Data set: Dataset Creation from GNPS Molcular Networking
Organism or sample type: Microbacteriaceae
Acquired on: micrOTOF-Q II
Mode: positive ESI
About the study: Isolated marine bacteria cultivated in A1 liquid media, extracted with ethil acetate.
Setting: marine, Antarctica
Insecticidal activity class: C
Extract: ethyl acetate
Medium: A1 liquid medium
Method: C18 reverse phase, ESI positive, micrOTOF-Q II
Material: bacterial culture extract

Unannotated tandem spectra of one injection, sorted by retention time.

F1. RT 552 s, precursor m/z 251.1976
	130.063[999]
	124.071[860]
	109.051[551]
	106.058[515]
	119.051[436]
	95.005[357]
	120.073[345]
	121.024[321]
	151.107[315]
	112.059[309]

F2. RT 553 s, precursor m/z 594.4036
	594.397[999]
	592.378[186]
	322.065[75]
	413.117[65]
	579.185[64]
	577.202[60]
	321.134[59]
	541.158[59]
	284.117[55]
	286.034[52]

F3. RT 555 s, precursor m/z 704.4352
	704.430[999]
	701.412[111]
	702.451[109]
	396.323[37]
	702.260[33]
	303.132[22]
	389.124[21]
	312.122[20]
	308.082[19]
	687.220[18]

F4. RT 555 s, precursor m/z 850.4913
	547.141[999]
	536.146[941]
	412.090[796]
	136.066[753]
	595.264[753]
	336.081[738]
	378.154[738]
	120.042[724]
	123.046[710]
	244.027[710]

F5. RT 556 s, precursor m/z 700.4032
	700.401[999]
	312.132[45]
	278.087[38]
	554.343[34]
	698.325[33]
	330.096[31]
	378.142[29]
	299.109[27]
	311.117[26]
	401.123[25]

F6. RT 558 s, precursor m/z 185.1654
	99.025[999]
	97.004[523]
	90.042[467]
	124.070[439]
	94.048[430]
	118.091[401]
	126.029[364]
	142.142[364]
	99.093[345]
	121.057[336]

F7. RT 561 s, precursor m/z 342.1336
	342.133[999]
	326.110[56]
	117.061[37]
	107.056[35]
	300.137[34]
	137.063[32]
	103.047[32]
	115.051[32]
	105.073[30]
	110.056[29]

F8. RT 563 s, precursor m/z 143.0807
	112.016[999]
	113.027[556]
	127.047[443]
	114.026[321]

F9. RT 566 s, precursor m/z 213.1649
	114.091[999]
	140.149[720]
	100.070[594]
	98.085[197]
	141.146[164]
	110.103[152]
	109.072[138]
	118.068[118]
	168.136[117]
	113.037[111]

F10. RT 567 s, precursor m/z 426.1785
	426.177[999]
	424.267[120]
	114.087[118]
	140.144[75]
	91.049[53]
	213.158[43]
	98.095[42]
	300.133[35]
	130.067[32]
	100.076[32]

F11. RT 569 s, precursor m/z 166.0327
	125.066[999]
	97.008[670]
	125.006[578]
	97.072[567]
	95.058[457]
	106.062[204]
	111.053[164]
	96.064[155]
	122.057[152]
	94.056[146]

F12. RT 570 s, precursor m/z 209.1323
	121.074[999]
	122.076[260]
	163.120[178]
	147.092[166]
	95.055[149]
	107.055[116]
	104.043[108]
	105.055[103]
	135.097[103]
	98.061[96]

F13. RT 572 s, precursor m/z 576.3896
	576.385[999]
	574.372[826]
	98.094[109]
	558.371[45]
	394.304[39]
	574.196[32]
	573.361[32]
	559.366[29]
	414.336[26]
	296.121[23]

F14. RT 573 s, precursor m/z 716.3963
	716.396[999]
	714.353[41]
	570.344[32]
	408.288[30]
	366.142[28]
	410.275[26]
	484.118[23]
	475.240[23]
	406.135[22]
	349.125[21]

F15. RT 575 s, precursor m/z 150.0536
	103.049[999]
	108.106[360]

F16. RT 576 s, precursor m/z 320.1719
	136.061[999]
	304.106[684]
	320.174[684]
	119.042[404]
	91.050[249]
	169.079[222]
	130.060[212]
	301.103[185]
	151.075[183]
	318.183[165]

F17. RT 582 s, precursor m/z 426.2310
	426.230[999]
	424.283[151]
	144.048[92]
	113.031[86]
	126.037[36]
	130.069[21]
	105.060[21]
	121.068[19]
	408.202[18]
	312.128[14]

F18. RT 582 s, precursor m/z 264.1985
	107.068[999]
	120.079[724]
	106.067[706]
	132.075[351]
	133.087[344]
	119.066[274]
	121.085[272]
	246.181[173]
	93.059[160]
	103.058[155]

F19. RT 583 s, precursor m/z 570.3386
	570.340[999]
	297.120[97]
	408.287[51]
	390.276[29]
	298.118[25]
	568.301[18]
	409.285[18]
	554.283[16]
	377.263[13]
	410.292[11]

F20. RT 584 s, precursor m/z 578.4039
	578.401[999]
	576.387[713]
	98.096[58]
	303.122[44]
	576.222[39]
	575.364[31]
	561.190[30]
	335.050[27]
	287.109[25]
	390.182[25]

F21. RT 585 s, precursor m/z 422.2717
	422.266[999]
	120.078[91]
	283.102[58]
	300.128[29]
	420.185[28]
	121.082[26]
	124.035[17]
	265.143[15]
	404.182[15]
	92.050[14]

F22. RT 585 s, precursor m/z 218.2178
	106.080[999]
	145.078[604]
	118.061[579]
	107.079[562]
	120.060[554]
	91.045[479]
	131.059[453]
	102.080[437]
	119.072[437]
	166.050[395]

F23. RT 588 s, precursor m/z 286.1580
	130.066[999]
	103.052[533]
	267.108[190]
	131.066[87]
	117.055[65]
	105.050[58]
	144.091[57]
	115.059[45]
	270.107[42]
	114.035[38]

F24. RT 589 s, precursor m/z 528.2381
	286.153[999]
	130.064[820]
	287.149[218]
	526.245[186]
	243.093[172]
	131.067[74]
	266.082[60]
	301.097[58]
	172.089[55]
	132.079[52]

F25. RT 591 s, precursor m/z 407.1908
	378.154[999]
	407.191[365]
	379.151[221]
	405.194[17]
	389.181[16]
	258.101[16]
	309.168[14]
	172.083[13]
	257.099[13]
	285.117[12]

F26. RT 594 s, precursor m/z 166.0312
	104.050[999]
	166.030[766]
	108.075[608]
	105.028[571]
	109.004[496]
	123.075[488]
	120.046[368]
	124.072[368]
	96.038[330]
	119.057[330]

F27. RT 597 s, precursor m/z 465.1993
	378.149[999]
	405.175[512]
	463.196[304]
	379.160[296]
	107.045[118]
	320.192[95]
	130.055[92]
	119.042[86]
	421.175[86]
	447.147[82]

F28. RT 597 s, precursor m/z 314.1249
	182.087[999]
	312.133[974]
	294.120[965]
	295.130[939]
	130.063[931]
	271.109[880]
	131.067[845]
	123.050[837]
	296.130[768]
	298.053[760]

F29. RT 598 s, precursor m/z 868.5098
	378.157[999]
	407.184[485]
	496.152[422]
	852.286[408]
	536.035[401]
	405.115[373]
	313.141[359]
	338.093[359]
	294.138[352]
	385.130[345]

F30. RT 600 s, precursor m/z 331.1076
	331.107[999]
	130.063[124]
	314.180[54]
	158.060[41]
	329.177[28]
	117.056[22]
	286.189[22]
	103.049[20]
	313.131[18]
	142.070[15]

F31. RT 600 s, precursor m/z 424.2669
	424.271[999]
	422.263[789]
	96.039[133]
	407.220[48]
	124.039[39]
	301.101[39]
	408.151[38]
	262.080[34]
	98.094[33]
	121.086[33]

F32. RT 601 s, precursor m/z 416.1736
	414.324[999]
	416.168[919]
	108.040[198]
	414.154[172]
	142.065[157]
	399.133[137]
	256.100[130]
	124.038[111]
	297.131[111]
	398.180[111]

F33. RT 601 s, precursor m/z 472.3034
	470.229[999]
	144.044[736]
	304.117[484]
	322.090[434]
	336.239[407]
	453.120[352]
	98.095[345]
	419.127[337]
	108.045[314]
	285.113[314]

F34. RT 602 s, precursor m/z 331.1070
	331.107[999]
	130.063[255]
	158.059[77]
	131.067[34]
	116.048[20]
	284.168[18]
	267.121[16]
	314.128[14]
	159.060[14]
	121.051[12]

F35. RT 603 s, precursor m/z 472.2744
	472.269[999]
	470.257[51]
	113.026[40]
	126.033[34]
	144.048[30]
	456.130[20]
	329.130[20]
	454.145[18]
	452.180[16]
	296.158[16]

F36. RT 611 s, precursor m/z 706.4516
	706.451[999]
	704.433[36]
	704.243[12]
	347.131[9]
	332.102[7]
	284.123[6]
	98.090[6]
	523.146[5]

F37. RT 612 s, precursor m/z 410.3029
	410.304[999]
	408.295[28]
	395.269[23]
	98.089[18]
	392.145[14]
	394.248[13]
	408.126[13]
	391.147[13]
	282.166[10]
	293.096[10]

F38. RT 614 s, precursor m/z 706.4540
	706.450[999]
	704.437[9]
	98.095[5]

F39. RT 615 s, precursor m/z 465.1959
	378.151[999]
	379.159[299]
	405.176[261]
	380.156[54]
	421.180[51]
	463.218[40]
	406.187[38]
	243.096[34]
	244.090[25]
	105.031[19]

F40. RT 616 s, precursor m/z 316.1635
	298.152[999]
	299.155[337]
	130.062[275]
	288.170[165]
	270.158[157]
	158.060[122]
	132.041[110]
	314.147[86]
	269.111[85]
	271.146[79]

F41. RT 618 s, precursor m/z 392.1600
	392.164[999]
	374.137[287]
	390.178[259]
	105.037[207]
	130.061[165]
	347.120[153]
	375.113[149]
	107.050[137]
	376.186[134]
	110.058[113]

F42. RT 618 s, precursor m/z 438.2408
	308.146[999]
	420.201[347]
	309.147[150]
	118.030[146]
	436.270[112]
	421.206[92]
	310.141[63]
	160.081[48]
	293.190[42]
	136.072[40]

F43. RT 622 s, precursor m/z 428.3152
	428.313[999]
	98.093[130]
	426.298[113]
	409.297[28]
	408.293[25]
	410.303[23]
	107.089[17]
	283.092[15]
	412.319[15]
	110.077[12]

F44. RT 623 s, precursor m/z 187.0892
	119.044[999]
	187.086[842]
	120.044[742]
	91.049[633]
	103.049[400]
	118.056[275]
	117.055[271]
	107.048[232]
	160.076[231]
	104.042[224]

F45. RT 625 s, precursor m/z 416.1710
	416.169[999]
	414.324[384]
	108.042[150]
	98.089[93]
	107.045[62]
	312.126[59]
	370.264[49]
	399.169[47]
	111.041[45]
	91.050[38]

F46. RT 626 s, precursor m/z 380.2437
	380.240[999]
	96.040[370]
	378.195[52]
	362.137[25]
	295.096[24]
	264.131[22]
	363.149[21]
	106.075[20]
	95.081[19]
	283.158[19]

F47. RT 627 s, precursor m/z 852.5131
	852.507[999]
	283.039[87]
	410.128[84]
	515.749[84]
	302.067[82]
	343.116[82]
	380.318[82]
	560.233[82]
	98.089[78]
	836.274[78]

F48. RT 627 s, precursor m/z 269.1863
	269.183[999]
	123.089[290]
	122.082[276]
	105.067[169]
	133.070[156]
	253.103[155]
	109.070[137]
	107.059[130]
	135.091[115]
	134.072[108]

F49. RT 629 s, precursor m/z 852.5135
	852.514[999]
	707.456[68]
	389.163[64]
	124.041[48]
	565.160[48]
	838.285[45]
	368.134[44]
	475.152[44]
	803.804[44]
	134.055[43]

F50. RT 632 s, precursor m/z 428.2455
	428.247[999]
	144.047[115]
	113.028[47]
	426.297[43]
	126.035[32]
	98.093[16]
	105.065[13]
	114.036[12]
	109.088[12]
	95.079[8]

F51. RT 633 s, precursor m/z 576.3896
	576.387[999]
	558.376[78]
	559.353[26]
	574.211[22]
	121.099[20]
	574.342[15]
	349.202[14]
	106.066[13]
	316.162[12]
	126.126[12]

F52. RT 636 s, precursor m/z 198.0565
	115.052[999]
	131.969[439]
	135.058[340]
	141.074[319]
	102.040[305]
	119.056[290]
	107.079[276]
	109.030[241]
	89.035[234]
	124.107[234]

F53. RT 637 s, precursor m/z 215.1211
	115.051[999]
	105.031[287]
	107.059[187]
	121.078[146]
	142.061[113]
	116.051[78]
	108.052[71]
	103.055[62]
	109.064[36]
	94.062[35]

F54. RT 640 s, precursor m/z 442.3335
	412.317[999]
	400.141[500]
	440.280[472]
	98.094[227]
	370.271[202]
	413.316[177]
	427.135[145]
	401.139[102]
	371.280[96]
	283.102[79]

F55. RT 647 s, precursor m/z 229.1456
	115.050[999]
	105.078[297]
	144.074[291]
	95.055[280]
	122.088[257]
	109.097[245]
	129.044[245]
	90.046[223]
	108.064[223]
	99.026[217]

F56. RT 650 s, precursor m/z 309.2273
	123.045[999]
	105.030[205]
	291.149[130]
	117.095[70]
	103.061[68]
	307.198[61]
	261.075[50]
	294.120[49]
	91.048[47]
	97.007[43]

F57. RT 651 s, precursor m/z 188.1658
	91.052[999]
	103.053[867]
	115.055[801]
	119.053[758]
	133.061[560]
	106.062[538]
	120.041[505]
	104.046[494]
	118.031[494]
	132.075[483]

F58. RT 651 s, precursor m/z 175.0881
	131.058[999]
	106.050[715]
	175.090[503]
	105.042[372]
	108.045[372]
	104.058[357]
	141.075[284]
	114.026[270]
	130.058[255]
	118.060[233]

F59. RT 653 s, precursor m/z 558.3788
	558.377[999]
	98.093[165]
	398.340[76]
	380.330[36]
	396.326[21]
	399.341[19]
	366.309[17]
	556.351[16]
	126.127[13]
	378.316[13]

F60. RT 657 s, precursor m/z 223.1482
	133.081[999]
	109.054[727]
	117.061[694]
	89.056[679]
	151.092[456]
	119.044[441]
	122.056[378]
	91.051[354]
	106.068[330]
	134.062[262]

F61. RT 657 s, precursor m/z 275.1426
	112.074[999]
	120.038[259]
	154.083[114]
	260.106[90]
	130.062[85]
	113.080[78]
	92.042[76]
	121.051[69]
	257.135[68]
	98.054[54]

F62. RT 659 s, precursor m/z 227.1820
	114.089[999]
	154.159[316]
	98.093[290]
	115.084[145]
	113.031[143]
	108.076[77]
	107.060[67]
	110.089[64]
	96.053[63]
	112.102[63]

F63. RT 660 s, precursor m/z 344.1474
	117.032[999]
	344.149[301]
	119.048[210]
	324.149[162]
	177.054[152]
	91.053[136]
	325.128[131]
	145.025[125]
	89.035[105]
	134.034[99]

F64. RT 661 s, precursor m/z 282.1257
	264.109[999]
	282.123[325]
	265.108[297]
	115.054[222]
	262.093[164]
	130.058[125]
	137.109[81]
	249.080[60]
	108.049[59]
	256.100[56]

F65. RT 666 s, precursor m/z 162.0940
	105.066[999]
	104.042[775]
	118.061[464]
	121.069[440]
	117.056[368]
	116.044[352]
	119.045[336]
	104.934[208]
	101.899[80]
	93.064[48]

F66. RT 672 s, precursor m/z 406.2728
	406.273[999]
	120.079[198]
	121.085[72]
	134.094[44]
	105.068[24]
	162.094[16]
	122.092[15]
	119.084[8]
	131.081[7]
	107.077[6]

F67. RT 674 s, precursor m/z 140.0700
	120.297[999]
	110.102[908]
	120.038[818]

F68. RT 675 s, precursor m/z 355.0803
	353.181[999]
	103.048[493]
	91.045[414]
	105.056[394]
	337.122[381]
	104.050[369]
	290.173[315]
	292.144[298]
	273.084[261]
	119.049[253]

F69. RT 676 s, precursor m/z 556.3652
	556.359[999]
	554.339[169]
	296.119[44]
	298.126[41]
	408.285[37]
	536.206[33]
	410.289[32]
	105.051[32]
	538.197[30]
	333.162[29]

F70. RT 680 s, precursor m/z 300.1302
	261.162[999]
	120.076[620]
	103.050[532]
	283.119[438]
	282.125[265]
	117.063[247]
	115.056[169]
	257.130[163]
	281.136[159]
	131.074[155]

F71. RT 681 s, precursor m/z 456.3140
	456.313[999]
	454.288[323]
	428.316[70]
	410.304[53]
	312.138[43]
	98.094[42]
	412.314[31]
	398.316[29]
	426.295[25]
	438.298[25]

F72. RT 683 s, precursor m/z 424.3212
	424.316[999]
	422.276[35]
	300.137[26]
	408.289[16]
	407.107[12]
	394.269[12]
	409.285[11]
	105.072[10]
	126.122[9]
	282.123[8]

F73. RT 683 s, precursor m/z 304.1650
	113.105[999]
	118.061[306]
	302.192[291]
	285.158[261]
	94.061[244]
	275.111[238]
	103.058[233]
	286.130[223]
	104.050[216]
	120.051[216]

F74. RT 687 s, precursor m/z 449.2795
	449.277[999]
	431.257[65]
	447.272[48]
	333.189[38]
	164.095[37]
	277.128[37]
	320.187[35]
	319.182[34]
	305.166[32]
	331.174[31]

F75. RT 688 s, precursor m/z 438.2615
	438.259[999]
	300.133[382]
	392.256[239]
	436.262[150]
	282.121[108]
	420.247[90]
	120.045[80]
	421.260[58]
	393.263[54]
	364.220[53]

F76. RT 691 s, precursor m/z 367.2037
	367.207[999]
	365.188[264]
	105.065[87]
	347.169[70]
	110.061[56]
	348.171[53]
	351.127[50]
	115.046[48]
	277.092[44]
	333.143[39]

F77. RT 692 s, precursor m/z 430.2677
	428.314[999]
	98.094[642]
	144.047[397]
	113.029[355]
	126.034[339]
	105.066[168]
	384.329[153]
	95.082[133]
	120.037[117]
	287.080[116]

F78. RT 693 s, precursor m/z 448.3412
	448.339[999]
	446.318[98]
	430.340[79]
	277.117[44]
	431.266[41]
	416.308[38]
	420.135[37]
	296.142[37]
	446.183[36]
	130.064[34]

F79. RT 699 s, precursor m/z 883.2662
	691.215[999]
	692.220[696]
	693.243[483]
	690.199[390]
	378.142[352]
	379.134[274]
	295.115[266]
	675.195[255]
	673.221[242]
	749.250[226]

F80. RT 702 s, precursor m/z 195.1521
	121.073[999]
	109.068[535]
	94.060[348]
	122.084[329]
	133.070[278]
	107.063[274]
	106.060[252]
	119.052[218]
	108.069[195]
	123.083[187]

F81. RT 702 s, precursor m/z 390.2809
	390.277[999]
	120.079[110]
	121.087[21]
	122.093[16]
	107.089[11]
	388.259[10]
	374.246[9]
	130.060[7]
	375.249[6]
	105.063[6]

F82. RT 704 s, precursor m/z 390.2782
	390.277[999]
	120.079[165]
	121.084[27]
	122.093[21]
	107.074[13]
	374.243[9]
	388.249[7]
	375.257[7]
	105.067[7]
	360.232[7]

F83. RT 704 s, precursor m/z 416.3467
	414.333[999]
	416.349[327]
	384.325[138]
	98.093[129]
	385.329[66]
	413.325[52]
	99.094[32]
	105.066[12]
	399.305[11]
	382.305[11]

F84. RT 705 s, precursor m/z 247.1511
	112.075[999]
	120.048[381]
	130.061[156]
	92.044[150]
	104.046[139]
	115.049[130]
	154.090[117]
	117.051[112]
	132.078[102]
	146.083[97]

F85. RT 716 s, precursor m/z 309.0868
	263.081[999]
	309.086[934]
	281.093[563]
	291.076[201]
	264.083[198]
	282.095[112]
	292.078[47]
	206.082[27]
	265.088[26]
	167.068[19]

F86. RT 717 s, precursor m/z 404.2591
	404.257[999]
	388.221[87]
	374.204[48]
	389.230[44]
	360.194[44]
	266.151[29]
	402.207[25]
	390.235[23]
	386.111[23]
	387.209[23]

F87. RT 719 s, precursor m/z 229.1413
	107.049[999]
	122.082[650]
	121.074[396]
	123.089[217]
	108.059[94]
	94.061[59]
	95.057[59]
	96.064[50]
	115.051[42]
	105.034[39]

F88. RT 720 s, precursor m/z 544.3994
	544.396[999]
	398.340[295]
	399.341[89]
	98.093[34]
	542.335[21]
	380.323[13]
	373.117[9]
	267.189[9]
	396.310[8]
	271.142[8]

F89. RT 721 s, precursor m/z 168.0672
	126.053[999]
	122.058[833]
	96.040[589]
	150.055[479]
	94.058[407]
	168.066[350]
	151.057[196]
	120.044[142]
	127.055[112]
	123.062[88]

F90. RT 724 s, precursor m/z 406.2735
	406.273[999]
	136.074[139]
	392.255[22]
	118.063[14]
	378.243[13]
	137.079[12]
	120.079[8]
	390.240[8]
	117.054[7]
	345.187[6]

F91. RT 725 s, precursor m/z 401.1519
	399.164[999]
	314.137[586]
	372.118[579]
	275.086[564]
	125.066[557]
	115.060[463]
	316.088[463]
	198.116[413]
	356.094[398]
	383.108[398]

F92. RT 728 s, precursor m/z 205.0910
	91.052[999]
	106.059[779]
	110.977[626]
	92.044[582]
	115.107[527]
	126.126[472]
	134.051[417]
	132.070[406]
	107.088[384]
	135.077[384]

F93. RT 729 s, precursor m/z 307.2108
	263.085[999]
	281.095[999]
	106.061[470]
	103.046[441]
	288.104[438]
	291.069[343]
	289.090[310]
	273.186[248]
	109.084[208]
	291.198[204]

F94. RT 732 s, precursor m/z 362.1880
	345.183[999]
	362.184[468]
	318.124[259]
	346.182[163]
	291.196[150]
	102.035[78]
	132.048[52]
	319.125[47]
	327.205[42]
	261.135[30]

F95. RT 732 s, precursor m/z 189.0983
	115.049[999]
	104.047[790]
	117.052[736]
	145.072[550]
	106.057[511]
	91.055[418]
	95.057[403]
	114.089[372]
	118.056[349]
	77.028[248]

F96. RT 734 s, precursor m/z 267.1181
	110.057[999]
	134.074[633]
	91.048[587]
	265.108[496]
	102.040[480]
	239.113[412]
	103.044[397]
	122.080[366]
	97.098[343]
	143.111[343]

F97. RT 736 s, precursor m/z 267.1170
	91.048[999]
	110.056[792]
	115.047[630]
	133.062[504]
	103.023[477]
	265.251[450]
	265.065[432]
	102.033[396]
	92.068[378]
	250.036[342]

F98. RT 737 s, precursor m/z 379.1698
	379.175[999]
	343.177[324]
	377.226[311]
	361.200[230]
	107.079[188]
	321.129[141]
	363.153[117]
	359.149[115]
	292.092[109]
	96.048[100]

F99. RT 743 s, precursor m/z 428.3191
	428.317[999]
	426.313[54]
	410.304[50]
	98.094[25]
	396.296[21]
	411.300[13]
	306.190[8]
	114.082[7]
	382.276[7]
	150.127[7]

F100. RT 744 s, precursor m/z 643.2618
	462.191[999]
	463.195[475]
	641.352[189]
	364.147[185]
	121.060[174]
	312.116[173]
	625.274[169]
	511.178[141]
	321.172[136]
	323.174[132]
